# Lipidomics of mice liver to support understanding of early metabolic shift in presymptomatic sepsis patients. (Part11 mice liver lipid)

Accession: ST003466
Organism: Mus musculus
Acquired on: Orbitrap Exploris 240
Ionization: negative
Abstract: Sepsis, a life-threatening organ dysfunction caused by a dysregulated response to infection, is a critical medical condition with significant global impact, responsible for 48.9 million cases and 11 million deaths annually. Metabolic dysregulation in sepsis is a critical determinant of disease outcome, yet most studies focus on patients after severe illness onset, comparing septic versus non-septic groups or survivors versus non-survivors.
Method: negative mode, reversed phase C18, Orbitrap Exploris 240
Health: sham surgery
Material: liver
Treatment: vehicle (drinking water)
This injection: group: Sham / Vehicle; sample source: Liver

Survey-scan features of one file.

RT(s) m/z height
45 227.005 3.3e5
45 501.322 3.0e5
45 394.946 3.0e5
45 570.846 2.8e5
45 382.949 2.7e5
45 378.951 2.7e5
45 456.992 2.2e5
45 399.944 2.0e5
45 481.009 1.7e5
46 399.035 7.1e5
46 423.935 4.3e5
46 371.041 4.2e5
46 608.036 3.8e5
46 449.951 2.7e5
46 530.043 2.6e5
46 201.071 1.8e5
46 508.876 1.6e5
46 500.918 1.6e5
47 363.924 1.5e6
47 265.148 3.7e5
47 396.959 3.2e5
47 423.016 2.8e5
47 367.918 2.8e5
47 371.958 2.7e5
47 386.931 2.4e5
47 328.956 2.0e5
47 425.933 1.9e5
47 439.922 1.8e5
47 368.006 1.7e5
47 377.947 1.7e5
47 371.065 4.4e5
47 297.153 1.8e5
48 444.988 3.0e5
49 549.090 6.1e5
49 499.306 4.6e5
49 578.043 4.4e5
49 568.014 1.9e5
49 294.885 1.8e5
49 570.012 1.5e5
49 451.016 8.0e5
49 409.930 6.7e5
49 415.086 6.1e5
49 419.958 4.6e5
49 624.049 4.0e5
49 417.046 3.2e5
49 399.901 3.1e5
49 285.065 3.1e5
49 469.021 3.0e5
49 401.898 2.6e5
49 421.955 2.5e5
49 565.012 2.1e5
49 367.987 2.1e5
49 429.987 1.8e5
49 414.011 1.6e5
49 445.041 1.6e5
49 384.949 1.5e5
51 414.995 8.6e5
51 477.964 4.1e5
51 487.993 2.4e5
51 568.268 1.5e5
51 461.001 1.1e6
51 535.019 4.9e5
52 619.289 2.7e5
52 632.817 1.6e5
53 299.026 1.1e6
53 297.047 8.8e5
53 651.122 8.6e5
53 441.937 4.5e5
53 311.169 3.5e5
53 433.042 2.7e5
53 203.074 2.3e5
53 499.952 2.2e5
53 421.226 2.0e5
53 203.082 2.0e5
53 472.057 2.0e5
53 474.963 1.6e5
53 413.003 1.5e5
53 313.078 1.4e6
53 479.030 9.3e5
53 396.001 8.4e5
53 473.054 6.2e5
53 697.127 6.1e5
53 401.052 5.3e5
53 497.034 4.6e5
53 470.979 4.2e5
53 497.954 4.0e5
53 388.155 3.9e5
53 442.025 3.7e5
53 445.059 3.7e5
53 460.950 3.6e5
53 451.966 3.1e5
53 507.983 2.9e5
53 445.976 2.9e5
53 456.005 1.7e5
54 586.314 3.0e5
55 209.013 6.5e5
55 433.956 4.2e5
55 435.951 1.9e5
55 423.927 1.6e5
56 219.845 2.2e5
56 498.262 2.0e5
57 562.315 3.7e5
57 221.842 1.7e5
57 473.074 1.5e5
58 224.027 1.9e5
58 293.179 1.7e5
58 223.028 1.5e6
58 483.312 2.2e5
59 299.026 6.2e5
59 519.006 3.7e5
59 748.305 2.1e5
59 204.974 1.6e5
60 533.059 9.3e5
60 680.318 9.2e5
60 742.288 9.0e5
60 507.939 4.5e5
60 810.276 4.4e5
60 341.049 4.3e5
60 562.012 3.2e5
60 664.292 3.0e5
60 602.302 2.9e5
60 517.968 2.6e5
60 872.245 2.0e5
60 509.936 1.9e5
60 940.233 1.9e5
60 552.309 1.8e5
60 726.310 1.7e5
60 728.299 1.6e5
60 538.997 1.5e5
60 553.981 1.4e5
60 479.030 5.0e5
60 401.052 3.1e5
60 680.076 2.9e5
60 551.983 1.8e5
60 486.963 1.6e5
60 445.060 1.6e5
60 507.981 1.5e5
61 359.083 6.9e5
61 489.049 5.3e5
61 349.055 2.0e5
62 493.242 8.6e5
62 654.236 8.1e5
62 592.266 7.2e5
62 565.012 5.4e5
62 722.223 4.2e5
62 523.968 1.0e6
62 656.318 6.9e5
62 718.288 5.9e5
62 555.026 5.2e5
62 533.997 4.6e5
62 786.276 3.4e5
62 475.052 2.8e5
62 640.292 2.1e5
62 578.302 1.8e5
63 425.053 1.2e6
63 538.315 1.1e6
63 513.940 5.5e5
63 477.050 4.7e5
63 515.937 4.1e5
63 479.047 2.2e5
63 452.072 2.0e5
64 616.291 3.7e5
64 201.071 3.2e5
64 203.074 2.9e5
64 1043.610 1.7e5
64 694.288 1.1e6
64 470.020 1.0e6
64 632.318 1.0e6
64 547.073 6.7e5
64 203.087 5.6e5
64 516.024 4.9e5
64 762.275 4.8e5
64 554.301 4.5e5
64 423.074 4.2e5
64 504.309 3.3e5
64 559.982 3.0e5
64 387.097 3.0e5
64 487.022 3.0e5
64 532.990 2.6e5
64 1083.661 2.5e5
64 425.071 2.5e5
64 501.050 2.5e5
64 824.247 2.5e5
64 517.118 2.1e5
64 554.983 2.0e5
64 431.031 1.9e5
64 547.982 1.5e5
64 445.084 1.5e5
64 892.233 1.5e5
65 845.164 1.2e6
65 582.002 1.2e6
65 571.973 7.2e5
65 475.071 6.8e5
65 630.235 6.3e5
65 614.346 6.3e5
65 548.074 3.9e5
65 319.228 3.8e5
65 530.024 3.7e5
65 864.089 3.7e5
65 519.995 3.6e5
65 517.025 3.4e5
65 698.223 3.3e5
65 826.117 3.2e5
65 557.982 2.9e5
65 1019.610 2.6e5
65 548.982 2.4e5
65 546.074 1.8e5
65 818.290 1.7e5
65 501.087 1.6e5
66 511.962 1.4e6
66 519.078 4.8e5
66 568.265 4.7e5
66 560.982 4.0e5
66 544.998 3.1e5
66 515.957 2.9e5
66 558.982 2.6e5
66 549.071 2.3e5
66 562.983 2.0e5
66 595.096 1.7e5
66 535.019 1.4e6
66 419.051 7.4e5
66 571.053 2.7e5
66 534.967 2.1e5
66 600.007 1.5e5
67 606.236 1.9e5
67 544.265 1.6e5
68 533.059 1.3e6
68 526.293 3.0e5
68 562.012 2.8e5
68 551.983 2.7e5
68 528.273 1.5e5
70 581.043 2.0e5
70 219.845 3.0e5
70 658.333 1.6e5
72 297.047 4.9e5
73 446.385 4.8e5
73 221.842 1.8e5
73 607.077 5.4e5
73 502.294 2.9e5
73 626.002 1.4e5
75 489.051 1.2e6
75 507.975 1.8e5
78 616.361 1.6e5
79 573.390 2.7e5
79 568.352 3.2e5
79 634.334 2.9e5
80 463.095 9.9e5
80 551.983 9.6e5
80 562.012 9.6e5
80 738.275 7.6e5
80 221.025 7.4e5
80 299.002 6.0e5
80 509.100 5.0e5
80 530.302 4.3e5
80 346.018 4.0e5
80 526.091 3.8e5
80 507.062 3.3e5
80 551.069 3.3e5
80 587.958 2.8e5
80 494.244 2.6e5
80 299.026 2.4e5
80 597.988 2.4e5
80 564.008 2.1e5
80 523.126 2.0e5
80 1061.677 1.8e5
80 445.084 1.4e5
81 532.019 8.2e5
81 480.309 7.4e5
81 1035.662 5.3e5
81 592.292 5.2e5
81 298.047 4.8e5
81 417.135 4.8e5
81 676.305 3.8e5
81 563.068 2.9e5
81 656.299 2.9e5
81 800.247 2.6e5
81 299.044 2.5e5
81 557.320 2.3e5
81 806.262 2.3e5
81 868.233 2.1e5
81 1103.650 2.0e5
81 676.246 1.9e5
81 598.289 1.9e5
81 654.311 1.9e5
81 252.997 1.8e5
81 271.007 1.7e5
81 1165.621 1.7e5
81 624.293 1.5e5
81 593.025 1.5e5
81 521.991 8.5e5
81 341.049 5.5e5
81 228.960 2.6e5
81 204.974 2.6e5
81 254.957 1.7e5
81 423.074 1.5e5
82 511.962 2.4e5
82 553.047 2.2e5
83 581.957 8.6e5
83 591.986 5.7e5
83 483.041 1.7e5
84 520.266 5.5e5
84 582.085 4.6e5
84 604.043 2.6e5
84 226.007 2.6e5
84 227.004 2.5e5
84 551.012 1.7e5
85 573.390 1.5e6
85 621.092 1.2e6
85 487.112 1.0e6
85 645.992 8.1e5
85 645.072 6.9e5
85 203.087 6.1e5
85 582.235 6.0e5
85 656.021 5.0e5
85 647.990 4.7e5
85 657.021 3.8e5
85 201.071 3.7e5
85 650.222 3.6e5
85 633.000 3.2e5
85 733.046 3.2e5
85 594.013 3.1e5
85 634.001 2.7e5
85 632.000 2.5e5
85 285.065 2.3e5
85 974.155 2.1e5
85 669.114 2.0e5
85 418.894 1.9e5
85 583.985 1.9e5
85 666.190 1.9e5
85 967.206 1.7e5
85 609.987 1.6e5
85 507.121 1.5e6
85 509.100 1.4e6
85 581.061 1.3e6
85 590.041 1.1e6
85 551.087 9.6e5
85 549.090 8.2e5
85 544.038 7.9e5
85 593.097 7.1e5
85 499.071 6.5e5
85 646.992 5.8e5
85 607.006 5.5e5
85 545.039 5.2e5
85 621.000 4.8e5
85 501.069 4.7e5
85 605.006 4.5e5
85 445.085 4.3e5
85 696.304 4.2e5
85 635.001 4.2e5
85 526.090 4.2e5
85 620.094 4.1e5
85 433.103 3.9e5
85 533.118 3.4e5
85 203.074 3.3e5
85 419.051 3.3e5
85 603.006 2.6e5
85 604.006 2.6e5
85 764.291 2.5e5
85 562.041 2.3e5
85 575.069 2.3e5
85 541.100 2.2e5
85 592.361 2.2e5
85 542.101 1.9e5
85 716.130 1.9e5
85 227.494 1.8e5
85 313.078 1.8e5
85 670.114 1.6e5
85 616.095 1.6e5
85 387.097 1.5e5
85 580.019 1.5e5
85 620.001 1.5e5
86 1012.127 1.1e6
86 561.040 3.0e5
86 625.000 2.2e5
86 629.001 2.1e5
86 624.001 2.1e5
86 631.000 1.6e5
87 599.320 8.5e5
87 493.070 3.0e5
87 591.136 2.0e5
87 599.009 8.7e5
87 589.978 7.9e5
87 619.018 2.5e5
87 623.954 2.4e5
87 621.956 2.3e5
88 608.986 3.5e5
88 610.985 2.0e5
89 485.338 2.8e5
89 504.067 2.1e5
89 678.978 1.9e5
89 608.252 5.3e5
89 546.282 5.0e5
89 676.239 2.4e5
89 594.263 2.0e5
89 787.320 1.4e5
91 225.008 2.5e5
91 426.103 1.9e5
91 299.026 1.9e5
91 563.033 1.4e6
91 637.052 1.1e6
